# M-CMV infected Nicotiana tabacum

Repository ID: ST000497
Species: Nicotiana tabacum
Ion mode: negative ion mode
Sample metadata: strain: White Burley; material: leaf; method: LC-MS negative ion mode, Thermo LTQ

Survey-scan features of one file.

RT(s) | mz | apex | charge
256 | 430.4 | 7.0e2 | -
256 | 144.2 | 2.9e3 | -
256 | 403.3 | 2.8e3 | 1
256 | 448.6 | 7.8e2 | -
256 | 291.9 | 7.1e2 | -
256 | 563.4 | 7.0e2 | -
256 | 613.1 | 6.9e2 | -
256 | 195.0 | 3.4e3 | -
256 | 236.2 | 3.1e3 | -
256 | 371.2 | 1.0e3 | -
256 | 597.0 | 9.4e2 | -
256 | 704.8 | 7.4e2 | -
256 | 357.1 | 7.1e2 | -
257 | 373.1 | 1.6e3 | -
257 | 807.4 | 1.4e3 | -
257 | 410.4 | 9.9e2 | -
257 | 293.1 | 8.2e2 | -
257 | 834.7 | 1.8e3 | -
257 | 206.9 | 1.7e3 | -
257 | 325.2 | 1.5e3 | -
257 | 833.4 | 1.1e3 | -
257 | 315.0 | 1.1e3 | -
257 | 551.2 | 1.1e3 | -
257 | 686.7 | 9.6e2 | -
257 | 307.1 | 8.4e2 | -
258 | 329.3 | 3.4e3 | 1
258 | 541.4 | 2.7e3 | 1
258 | 451.3 | 1.8e3 | 1
258 | 228.2 | 1.7e3 | -
258 | 482.9 | 1.1e3 | -
258 | 258.6 | 9.0e2 | -
258 | 549.1 | 8.6e2 | -
258 | 568.7 | 8.4e2 | 1
258 | 641.3 | 8.3e2 | -
258 | 871.5 | 7.0e2 | -
258 | 618.5 | 2.7e3 | 1
258 | 661.4 | 1.4e3 | -
258 | 192.2 | 1.1e3 | -
258 | 501.1 | 9.9e2 | 1
258 | 379.0 | 7.3e2 | -
259 | 356.4 | 1.4e3 | -
259 | 268.0 | 9.9e2 | -
259 | 626.5 | 9.6e2 | -
259 | 349.2 | 3.0e3 | -
259 | 111.2 | 2.6e3 | -
259 | 350.6 | 1.3e3 | -
259 | 252.3 | 9.0e2 | -
259 | 224.1 | 8.3e2 | -
260 | 623.4 | 9.6e2 | -
260 | 391.3 | 9.0e2 | -
260 | 344.5 | 8.9e2 | -
260 | 560.6 | 7.6e2 | -
260 | 456.8 | 7.4e2 | -
260 | 383.0 | 3.3e3 | 1
260 | 559.5 | 1.3e3 | -
260 | 343.2 | 1.2e3 | -
260 | 382.5 | 9.9e2 | -
260 | 644.5 | 8.1e2 | -
260 | 960.9 | 7.5e2 | -
261 | 106.2 | 4.0e3 | -
261 | 846.3 | 1.8e3 | -
261 | 471.1 | 1.6e3 | -
261 | 596.6 | 7.7e2 | -
261 | 697.4 | 7.3e2 | -
261 | 723.1 | 7.1e2 | -
261 | 322.2 | 7.1e2 | -
261 | 339.3 | 7.1e2 | -
261 | 257.1 | 2.1e3 | -
261 | 220.6 | 1.4e3 | -
261 | 660.5 | 1.3e3 | -
261 | 434.7 | 1.1e3 | -
261 | 259.0 | 1.1e3 | -
261 | 357.1 | 1.1e3 | -
261 | 539.2 | 9.3e2 | -
261 | 651.9 | 8.7e2 | -
261 | 531.3 | 8.4e2 | -
261 | 308.8 | 8.1e2 | -
261 | 403.2 | 7.3e2 | -
262 | 435.4 | 2.9e3 | 1
262 | 418.5 | 1.1e3 | -
262 | 537.1 | 9.9e2 | -
262 | 341.2 | 9.2e2 | -
262 | 538.3 | 9.1e2 | -
262 | 381.1 | 8.5e2 | -
262 | 607.3 | 8.3e2 | 1
262 | 445.3 | 1.2e3 | -
262 | 270.2 | 1.0e3 | -
262 | 687.6 | 8.4e2 | 1
262 | 585.3 | 8.4e2 | -
262 | 677.2 | 8.0e2 | -
263 | 835.5 | 2.8e3 | 1
263 | 280.6 | 1.3e3 | -
263 | 222.3 | 1.2e3 | -
263 | 533.1 | 1.2e3 | -
263 | 818.5 | 8.8e2 | -
263 | 448.4 | 8.6e2 | -
263 | 761.5 | 8.1e2 | 1
263 | 638.4 | 7.3e2 | -
263 | 576.8 | 7.1e2 | -
263 | 371.2 | 3.6e3 | 1
263 | 820.4 | 1.6e3 | -
263 | 399.2 | 1.5e3 | -
263 | 353.1 | 9.1e2 | -
263 | 609.3 | 8.8e2 | 1
263 | 716.2 | 8.8e2 | -
263 | 347.3 | 7.3e2 | -
263 | 629.2 | 6.9e2 | -
264 | 584.5 | 7.0e2 | -
264 | 535.2 | 3.1e3 | -
264 | 409.3 | 2.3e3 | -
264 | 264.5 | 1.2e3 | -
264 | 800.5 | 7.8e2 | -
264 | 460.9 | 7.6e2 | -
264 | 429.2 | 7.5e2 | -
264 | 246.2 | 6.9e2 | -
265 | 351.2 | 3.8e3 | -
265 | 413.0 | 3.0e3 | 1
265 | 365.1 | 1.3e3 | -
265 | 659.3 | 1.1e3 | -
265 | 431.1 | 1.1e3 | -
265 | 540.9 | 1.0e3 | -
265 | 577.5 | 9.2e2 | -
265 | 532.2 | 8.9e2 | -
265 | 497.6 | 8.3e2 | -
265 | 624.7 | 8.0e2 | -
265 | 953.7 | 7.8e2 | -
265 | 408.3 | 7.4e2 | -
265 | 642.6 | 7.2e2 | -
265 | 521.5 | 3.5e3 | -
265 | 669.5 | 2.0e3 | -
265 | 833.4 | 7.8e2 | -
265 | 701.4 | 7.7e2 | -
266 | 671.5 | 4.4e3 | 1
266 | 618.6 | 2.1e3 | 1
266 | 885.3 | 1.3e3 | -
266 | 969.8 | 8.1e2 | -
266 | 401.2 | 5.6e3 | -
266 | 847.4 | 3.5e3 | 1
266 | 401.9 | 3.4e3 | -
266 | 863.5 | 2.3e3 | -
266 | 864.5 | 2.0e3 | -
266 | 886.4 | 1.8e3 | -
266 | 908.4 | 1.7e3 | 1
266 | 841.4 | 1.6e3 | 1
266 | 869.4 | 1.2e3 | 1
266 | 534.3 | 9.0e2 | -
266 | 657.6 | 8.3e2 | -
266 | 411.3 | 7.5e2 | -
267 | 237.1 | 3.0e3 | 1
267 | 404.6 | 9.4e2 | -
267 | 370.5 | 7.1e2 | -
267 | 715.2 | 2.3e3 | -
267 | 569.1 | 1.9e3 | -
267 | 309.3 | 1.7e3 | -
267 | 454.5 | 1.4e3 | -
267 | 652.5 | 8.1e2 | -
267 | 834.3 | 7.0e2 | -
268 | 389.2 | 2.1e3 | -
268 | 517.4 | 2.1e3 | -
268 | 609.4 | 1.1e3 | -
268 | 362.3 | 1.9e3 | -
268 | 351.4 | 1.2e3 | -
268 | 375.4 | 9.6e2 | -
268 | 660.3 | 8.9e2 | -
268 | 464.7 | 8.9e2 | -
268 | 540.5 | 8.2e2 | 1
269 | 301.1 | 1.9e3 | -
269 | 482.8 | 1.5e3 | 1
269 | 725.4 | 1.2e3 | -
269 | 421.0 | 8.6e2 | -
269 | 546.8 | 7.1e2 | -
269 | 395.3 | 3.5e3 | 1
269 | 370.9 | 1.2e3 | -
269 | 391.3 | 1.1e3 | -
269 | 415.2 | 9.8e2 | -
269 | 399.0 | 7.8e2 | -
269 | 495.4 | 7.7e2 | -
269 | 644.6 | 7.3e2 | -
269 | 506.9 | 7.0e2 | -
270 | 493.2 | 1.9e3 | 1
270 | 440.4 | 1.9e3 | -
270 | 267.2 | 1.2e3 | -
270 | 447.2 | 1.1e3 | -
270 | 477.4 | 1.1e3 | -
270 | 390.1 | 1.0e3 | -
270 | 352.7 | 9.9e2 | -
270 | 534.0 | 8.7e2 | -
270 | 603.2 | 8.2e2 | -
270 | 258.3 | 7.9e2 | -
270 | 476.2 | 6.9e2 | -
270 | 307.3 | 3.4e3 | 1
270 | 497.4 | 1.9e3 | -
270 | 435.4 | 1.9e3 | -
270 | 536.5 | 1.5e3 | -
270 | 573.5 | 1.4e3 | -
270 | 304.5 | 1.1e3 | -
270 | 436.5 | 1.0e3 | -
270 | 629.2 | 9.7e2 | -
270 | 222.2 | 9.6e2 | -
270 | 306.3 | 8.1e2 | -
